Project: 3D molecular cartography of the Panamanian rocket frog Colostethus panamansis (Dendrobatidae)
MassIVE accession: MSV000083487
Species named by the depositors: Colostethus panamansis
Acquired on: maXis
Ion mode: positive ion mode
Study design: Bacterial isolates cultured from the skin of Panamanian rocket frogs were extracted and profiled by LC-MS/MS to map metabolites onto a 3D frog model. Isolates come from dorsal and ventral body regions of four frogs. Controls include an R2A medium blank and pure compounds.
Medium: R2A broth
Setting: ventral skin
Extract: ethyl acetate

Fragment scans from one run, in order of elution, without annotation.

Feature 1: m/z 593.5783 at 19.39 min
m/z, RA
175.1539, 47
281.1281, 50
308.2912, 62
309.3228, 215
310.3100, 999
311.3149, 183
312.3188, 75
327.3311, 146
328.3409, 68
547.2944, 74
593.5852, 107

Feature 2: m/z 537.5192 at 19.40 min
m/z, RA
254.2464, 43
281.2938, 166
282.2788, 999
283.2833, 214
299.3083, 160
310.3044, 44

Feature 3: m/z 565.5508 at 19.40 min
m/z, RA
110.1032, 49
135.1146, 46
267.0503, 45
280.2625, 65
281.2932, 168
282.2776, 999
283.2834, 240
296.3027, 57
299.3061, 149
300.3141, 71
309.3191, 66
310.3110, 758
311.3116, 353
327.3365, 130
459.4167, 43
563.5581, 41

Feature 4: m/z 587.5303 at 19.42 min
m/z, RA
115.0670, 630
123.0421, 379
148.0329, 692
173.0921, 830
183.0582, 384
183.0993, 456
193.1921, 466
238.1552, 446
246.1987, 435
247.1244, 615
249.0341, 477
269.1329, 471
272.9715, 394
275.1332, 446
287.1570, 451
293.2514, 379
294.3116, 430
319.2246, 415
320.2408, 625
321.2406, 522
323.1519, 430
325.1460, 487
335.2221, 420
402.1935, 400
492.2646, 522
543.5562, 415
545.2674, 999
558.0135, 774

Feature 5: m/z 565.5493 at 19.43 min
m/z, RA
144.0781, 45
215.1329, 46
281.2944, 158
282.2784, 939
282.3281, 50
283.2795, 319
284.2823, 110
296.2881, 58
299.3025, 205
300.3050, 70
308.3050, 48
309.3236, 153
310.3109, 999
311.3147, 227
327.3362, 199
563.3941, 43

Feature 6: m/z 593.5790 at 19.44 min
m/z, RA
138.0872, 40
281.1365, 44
282.2795, 42
308.2917, 117
309.3228, 159
310.3102, 999
311.3118, 251
312.3165, 52
325.3194, 43
327.3383, 201
338.3381, 89
545.2679, 67
591.2791, 95
591.4420, 44

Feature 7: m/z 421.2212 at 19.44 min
m/z, RA
95.0825, 98
107.0865, 182
143.1163, 93
146.9818, 562
153.0888, 105
164.9818, 135
165.0878, 133
169.0834, 151
171.0097, 141
171.0967, 98
179.1051, 118
189.1684, 97
193.0769, 99
203.0388, 173
214.1472, 90
221.0544, 267
229.1236, 112
236.1217, 97
246.2146, 91
272.1167, 114
291.1691, 174
321.1414, 999
336.2186, 115
361.1689, 114
381.2870, 208
382.2893, 160
419.2220, 156
419.3253, 133

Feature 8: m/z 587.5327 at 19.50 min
m/z, RA
96.0891, 454
137.0942, 320
139.0738, 340
163.0690, 324
183.0625, 379
183.0970, 363
193.0800, 320
197.0812, 533
221.1117, 541
243.0269, 434
251.1268, 493
253.1090, 446
258.1019, 403
287.1610, 683
301.1408, 340
307.1498, 320
315.1391, 343
326.9931, 324
331.1006, 347
345.2384, 347
359.2109, 312
473.0415, 347
521.0132, 320
558.0027, 490
558.0301, 667
571.4913, 371
584.2740, 387
585.5308, 999

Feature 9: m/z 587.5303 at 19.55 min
m/z, RA
101.0561, 999
115.0705, 950
116.9939, 698
121.1004, 853
136.9890, 739
156.0657, 755
159.1230, 658
167.0642, 788
205.9346, 609
207.2165, 877
212.9982, 666
229.0546, 617
263.1237, 634
267.0114, 674
267.1158, 796
317.1927, 674
337.1589, 755
383.1852, 715
394.1769, 731
487.4093, 609
500.4893, 723
529.4532, 780
557.9208, 715
558.0192, 975
583.0765, 747
584.4899, 836
585.2730, 861
585.4142, 658

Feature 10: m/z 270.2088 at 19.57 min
m/z, RA
123.0794, 49
124.0870, 52
126.0947, 50
140.1085, 138
142.0806, 44
159.1181, 47
166.1591, 45
167.1202, 65
168.1007, 366
169.0853, 57
207.1522, 282
208.1857, 44
213.1621, 45
224.1321, 92
225.1602, 999
226.1440, 190
226.1621, 184

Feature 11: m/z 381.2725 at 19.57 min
m/z, RA
107.0528, 121
140.0315, 110
148.0774, 81
154.0814, 168
178.0877, 172
179.0686, 89
180.1030, 239
181.1052, 80
194.1185, 107
199.1131, 101
205.1000, 98
209.0775, 99
225.1572, 165
234.1102, 516
236.1248, 115
240.0954, 98
251.0941, 131
257.1479, 84
263.1399, 108
265.1074, 95
265.1791, 106
279.1756, 154
291.1710, 540
292.1766, 99
320.2094, 81
336.2289, 999
337.2374, 255
363.1453, 87

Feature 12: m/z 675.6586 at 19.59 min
m/z, RA
107.0886, 45
109.1007, 84
128.1090, 57
135.1153, 119
149.1293, 62
156.1389, 78
163.1461, 63
167.1438, 42
177.1664, 43
205.1959, 69
233.2228, 65
282.2757, 49
296.2909, 43
303.3015, 194
304.3080, 61
321.3142, 340
322.3174, 98
338.3409, 999
339.3425, 201

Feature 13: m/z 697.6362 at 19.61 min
m/z, RA
95.0828, 52
149.0178, 48
163.0774, 43
164.1139, 52
181.1341, 44
193.1322, 57
227.0259, 45
267.1201, 48
277.1762, 54
285.0669, 49
289.1238, 54
321.1359, 47
322.0917, 52
323.2200, 49
335.2238, 55
337.1617, 49
360.3231, 999
361.2727, 46
361.3266, 352
365.1490, 45
378.1993, 51
379.2043, 51
393.2286, 43
406.3186, 45
435.3117, 48
445.2183, 44
612.3107, 46
695.3794, 63

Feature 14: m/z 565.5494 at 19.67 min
m/z, RA
281.2947, 114
282.2780, 999
283.2817, 165
299.3039, 200
300.3069, 45
309.3258, 166
310.3100, 879
311.3129, 194
327.3378, 190

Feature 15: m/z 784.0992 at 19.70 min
m/z, RA
123.0803, 555
124.0859, 518
140.9078, 492
177.0917, 434
181.0841, 487
188.0708, 502
195.0975, 827
219.1761, 597
237.1206, 387
243.1330, 398
266.2593, 419
284.2692, 440
286.1630, 832
288.1706, 408
288.9943, 419
298.9600, 429
299.0773, 419
335.1473, 398
342.1613, 387
343.0187, 461
360.0170, 497
438.9828, 403
457.2265, 408
587.5544, 999
608.0729, 434
781.1847, 670
781.5145, 408
782.1857, 476

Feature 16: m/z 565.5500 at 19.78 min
m/z, RA
281.2935, 141
282.2788, 999
283.2813, 175
299.3041, 145
300.3107, 40
309.3264, 127
310.3098, 930
311.3135, 193
327.3380, 152

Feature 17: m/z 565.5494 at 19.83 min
m/z, RA
281.2950, 145
282.2789, 999
283.2810, 244
299.3038, 186
300.3092, 45
309.3253, 150
310.3095, 975
311.3132, 182
327.3341, 188

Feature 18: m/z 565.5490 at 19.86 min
m/z, RA
281.2946, 162
282.2783, 968
283.2809, 150
299.3034, 161
309.3253, 162
310.3097, 999
311.3119, 236
327.3352, 185

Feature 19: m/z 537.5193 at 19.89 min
m/z, RA
254.2465, 54
281.2974, 152
282.2785, 999
283.2807, 224
299.3046, 202
310.3147, 43

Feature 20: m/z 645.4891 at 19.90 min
m/z, RA
158.9769, 54
209.0815, 47
237.1162, 75
395.2613, 54
539.3501, 48
587.5490, 999
588.5495, 572
589.5517, 126

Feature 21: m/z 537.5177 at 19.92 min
m/z, RA
281.2940, 195
282.2786, 999
283.2812, 213
299.3040, 152
300.3073, 44

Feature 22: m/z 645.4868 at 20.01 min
m/z, RA
587.5477, 999
588.5517, 266
589.5522, 59

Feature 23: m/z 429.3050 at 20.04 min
m/z, RA
115.9912, 199
135.0931, 164
147.1136, 213
153.0845, 156
158.0983, 181
158.9621, 267
161.1319, 181
177.0589, 194
182.1225, 179
186.1150, 152
188.0838, 248
190.0183, 188
193.2008, 194
195.0999, 164
252.0898, 154
252.1587, 154
296.1510, 243
298.1652, 436
300.1673, 211
304.9703, 171
345.1403, 167
368.9896, 192
370.9466, 169
382.2342, 589
387.1945, 173
426.3859, 154
427.2951, 999
427.4145, 167

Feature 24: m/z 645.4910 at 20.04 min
m/z, RA
587.5458, 999
588.5478, 244
589.5469, 42

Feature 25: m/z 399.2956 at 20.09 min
m/z, RA
123.0393, 426
209.0698, 771
215.1370, 481
215.9871, 444
216.9243, 604
221.0746, 505
225.1452, 413
237.0762, 431
262.9956, 623
271.1562, 641
283.2680, 431
287.1259, 493
292.1608, 647
336.2215, 999
343.2261, 413
355.2014, 500
397.1427, 426

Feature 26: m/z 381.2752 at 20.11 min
m/z, RA
112.0772, 121
126.0928, 188
136.0832, 115
148.0745, 129
157.1294, 127
164.1059, 91
176.0629, 102
177.0654, 117
178.0820, 106
180.1022, 152
182.1225, 124
206.1265, 160
223.0887, 92
234.1091, 477
236.1210, 272
257.1061, 117
279.1721, 175
291.1696, 773
293.1831, 139
301.2914, 89
308.1932, 111
311.1397, 109
323.2165, 88
335.2197, 106
336.2241, 999
336.3114, 110
337.2263, 88
379.2873, 90

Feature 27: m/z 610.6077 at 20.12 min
m/z, RA
131.0088, 85
200.9483, 152
205.0449, 79
216.9213, 100
217.0748, 80
218.9252, 103
237.1103, 121
239.1247, 78
252.0332, 103
260.0208, 77
281.2983, 140
282.2802, 999
283.2846, 237
285.0080, 114
299.0587, 84
299.3033, 292
300.3122, 89
309.3247, 405
310.3075, 715
311.3095, 175
319.3057, 106
327.1763, 92
327.3407, 323
328.3349, 119
355.0739, 100
565.5648, 257
566.5689, 127
607.2711, 78

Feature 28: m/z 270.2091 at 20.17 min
m/z, RA
98.0592, 70
122.0828, 42
126.0916, 84
140.1030, 130
141.1101, 50
143.0901, 41
167.1171, 115
168.1009, 295
169.1027, 54
207.1496, 125
225.1572, 999
226.1525, 155
230.1381, 89

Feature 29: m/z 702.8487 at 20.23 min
m/z, RA
158.9642, 237
226.9507, 999
227.9538, 47
362.9253, 119

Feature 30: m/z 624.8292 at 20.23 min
m/z, RA
158.9641, 111
216.9236, 177
218.9209, 50
226.9522, 184
477.9907, 64
540.0084, 139
622.0291, 999
623.0344, 127

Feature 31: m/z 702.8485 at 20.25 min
m/z, RA
158.9646, 296
226.9513, 999
227.9540, 107
362.9275, 203
430.9139, 118

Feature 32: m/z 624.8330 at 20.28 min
m/z, RA
158.9636, 106
216.9209, 163
218.9184, 41
226.9510, 395
415.9723, 46
477.9866, 80
540.0065, 119
541.0156, 41
558.0134, 70
622.0287, 999
623.0350, 152

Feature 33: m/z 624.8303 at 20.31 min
m/z, RA
158.9619, 99
216.9207, 135
218.9212, 73
226.9494, 266
477.9855, 51
540.0051, 89
622.0283, 999
623.0288, 173

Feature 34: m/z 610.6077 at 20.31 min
m/z, RA
200.9506, 226
216.9177, 51
226.9509, 71
281.2926, 199
282.2767, 999
283.2820, 166
299.3049, 585
300.3062, 63
309.3256, 222
310.3084, 975
311.3129, 229
327.3336, 512
328.3354, 75
565.5655, 247
566.5576, 152

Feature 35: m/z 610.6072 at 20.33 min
m/z, RA
158.9640, 61
200.9524, 278
216.9167, 73
226.9518, 85
281.2937, 305
282.2784, 866
283.2831, 309
299.0580, 44
299.3039, 444
300.3042, 130
309.3254, 257
310.3096, 999
311.3149, 345
312.3276, 42
327.3351, 637
328.3387, 124
329.3517, 59
367.1818, 40
565.5663, 361
566.5671, 80
567.5654, 51
588.4062, 41

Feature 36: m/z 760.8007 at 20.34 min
m/z, RA
109.1006, 47
158.9628, 311
216.9241, 670
217.9240, 51
218.9197, 240
218.9943, 54
219.1012, 54
226.9511, 999
242.9194, 76
352.8977, 530
354.8965, 161
361.0118, 48
362.9240, 199
387.0068, 59
420.0044, 51
420.8809, 182
430.9063, 96
435.1699, 61
559.5270, 64
584.8666, 60
587.5425, 98
588.5451, 68
624.9865, 65
641.3267, 52
669.9388, 48
691.5070, 84
691.5461, 48
713.4755, 57

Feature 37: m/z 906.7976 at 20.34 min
m/z, RA
137.0547, 49
158.9643, 162
164.9953, 76
216.1139, 48
218.9206, 52
226.9516, 999
232.9015, 97
242.9459, 49
244.2970, 50
290.3015, 53
294.9387, 144
336.9315, 48
362.9271, 491
377.2399, 86
378.2555, 55
422.8663, 57
430.0768, 49
430.9149, 322
497.0127, 47
498.8984, 66
503.1856, 60
566.8883, 131
587.5433, 170
588.5587, 56
665.0668, 58
700.9687, 47
752.7999, 54
755.0765, 47

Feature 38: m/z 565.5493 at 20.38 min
m/z, RA
226.9495, 60
281.2956, 189
282.2788, 984
283.2821, 187
299.3047, 161
300.3096, 48
309.3247, 143
310.3099, 999
311.3127, 226
327.3365, 162

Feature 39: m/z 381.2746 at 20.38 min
m/z, RA
112.0772, 165
126.0905, 129
157.1344, 54
178.0850, 83
178.1277, 52
180.1006, 141
182.1159, 75
206.1183, 46
207.1191, 41
225.1602, 173
234.1099, 298
235.1103, 50
235.1399, 66
263.1387, 90
263.1709, 48
279.1701, 222
291.1694, 793
292.1743, 92
293.1819, 65
306.2131, 71
322.2117, 102
336.2286, 999
337.2312, 125

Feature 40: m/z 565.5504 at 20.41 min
m/z, RA
281.2935, 184
282.2783, 999
283.2809, 164
299.3049, 160
309.3248, 150
310.3098, 896
311.3127, 236
327.3361, 164

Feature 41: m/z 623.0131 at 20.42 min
m/z, RA
158.9659, 52
216.9261, 116
226.9587, 79
267.9433, 59
269.9423, 57
292.9212, 63
309.9487, 52
331.9521, 121
351.9633, 50
393.9671, 220
413.9742, 145
415.9731, 72
455.9794, 106
475.9873, 241
477.9885, 268
494.0053, 70
540.0060, 999
541.0065, 93
558.0153, 287
559.0139, 43

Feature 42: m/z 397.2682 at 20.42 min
m/z, RA
112.0748, 73
123.0387, 68
126.0898, 129
139.0893, 89
156.0454, 59
161.0549, 68
164.0417, 61
164.1057, 112
170.0223, 53
173.0955, 57
194.0783, 65
206.1230, 61
217.0975, 67
234.1157, 101
235.2099, 67
236.1340, 189
237.1337, 71
278.1487, 57
291.1286, 52
291.1673, 437
292.1791, 78
296.1964, 65
310.3748, 80
321.9897, 71
322.2079, 65
336.2253, 999
337.2264, 85
353.2084, 70

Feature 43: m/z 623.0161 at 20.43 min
m/z, RA
123.9966, 44
226.9458, 50
228.9731, 67
247.9309, 70
285.9482, 56
289.9421, 167
291.9406, 62
329.9558, 71
331.9523, 146
332.9312, 53
351.9574, 92
352.9557, 57
353.9570, 58
373.9582, 71
393.9675, 292
396.9492, 45
413.9767, 136
415.9695, 143
435.9911, 55
455.9873, 228
457.9801, 109
475.9929, 267
477.9884, 362
496.0133, 50
540.0046, 999
541.0108, 91
558.0173, 391
559.0161, 67

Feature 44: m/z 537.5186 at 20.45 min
m/z, RA
140.0648, 72
147.0056, 44
151.0571, 47
157.0015, 48
160.8961, 49
163.9258, 70
173.1306, 42
181.1595, 42
227.1410, 52
253.2522, 45
254.2427, 97
281.2929, 100
282.2775, 999
283.2836, 227
287.0513, 48
289.9380, 42
299.3085, 129
300.3124, 45
310.3115, 76
342.0194, 43
370.7664, 57
411.0982, 42
449.1932, 42
461.2702, 45
487.7352, 54
489.0308, 47
490.3592, 41
519.1818, 52

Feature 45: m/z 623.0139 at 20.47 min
m/z, RA
269.9344, 57
271.9318, 44
289.9470, 57
329.9608, 53
331.9536, 96
351.9570, 93
353.9571, 59
373.9592, 79
393.9724, 171
413.9760, 156
415.9736, 122
455.9838, 152
457.9831, 71
475.9920, 236
477.9919, 297
478.9934, 43
540.0037, 999
541.0129, 145
558.0151, 233

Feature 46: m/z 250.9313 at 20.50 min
m/z, RA
95.0836, 92
108.0849, 77
120.9811, 128
128.9845, 118
130.9385, 78
138.9908, 140
140.9143, 96
148.9395, 67
158.8898, 74
158.9269, 999
160.9233, 73
163.0291, 74
170.9197, 83
173.8575, 66
176.9406, 267
186.9206, 150
189.1551, 77
194.9507, 865
197.9328, 70
204.9346, 156
212.9578, 316
214.9192, 172
220.9020, 121
222.9430, 144
228.9952, 79
232.9339, 131
246.0376, 65
249.0768, 72

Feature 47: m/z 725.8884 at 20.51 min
m/z, RA
140.9167, 408
184.1685, 485
212.1626, 678
214.9156, 576
326.2565, 467
374.1983, 376
434.2347, 438
434.7997, 394
443.2455, 481
511.2886, 438
546.2966, 521
560.3137, 452
593.8440, 602
602.0201, 536
603.3309, 715
608.2699, 401
615.4261, 390
643.1295, 394
659.3750, 408
659.8727, 602
673.3860, 784
673.8759, 952
674.8711, 379
682.3917, 401
685.8936, 387
705.9894, 835
716.9030, 999
717.4105, 959

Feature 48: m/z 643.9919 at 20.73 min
m/z, RA
206.9754, 516
220.9398, 542
236.8813, 681
277.0471, 549
289.9340, 642
335.0627, 496
360.7424, 516
423.8460, 536
428.8705, 542
442.0086, 609
461.5287, 542
473.2853, 655
490.6742, 562
493.2572, 754
516.7306, 694
522.7198, 668
533.7075, 569
533.8682, 595
538.4526, 635
544.8940, 503
546.8268, 999
556.8956, 589
557.5109, 542
577.8998, 655
580.9756, 635
583.7097, 549
602.0211, 920
622.0241, 900

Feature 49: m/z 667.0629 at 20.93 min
m/z, RA
177.0594, 72
257.0328, 59
264.9335, 53
292.9623, 45
297.8474, 45
336.3351, 46
342.8567, 52
382.7812, 48
388.8049, 51
397.4149, 47
398.8159, 44
415.9577, 56
442.8484, 53
442.9873, 54
443.7773, 49
448.7786, 50
455.8995, 56
475.9900, 58
477.9731, 56
506.3443, 48
534.7778, 45
572.4888, 51
621.9392, 51
622.0342, 999
622.1129, 173
622.9446, 45
623.0121, 108
624.0516, 71
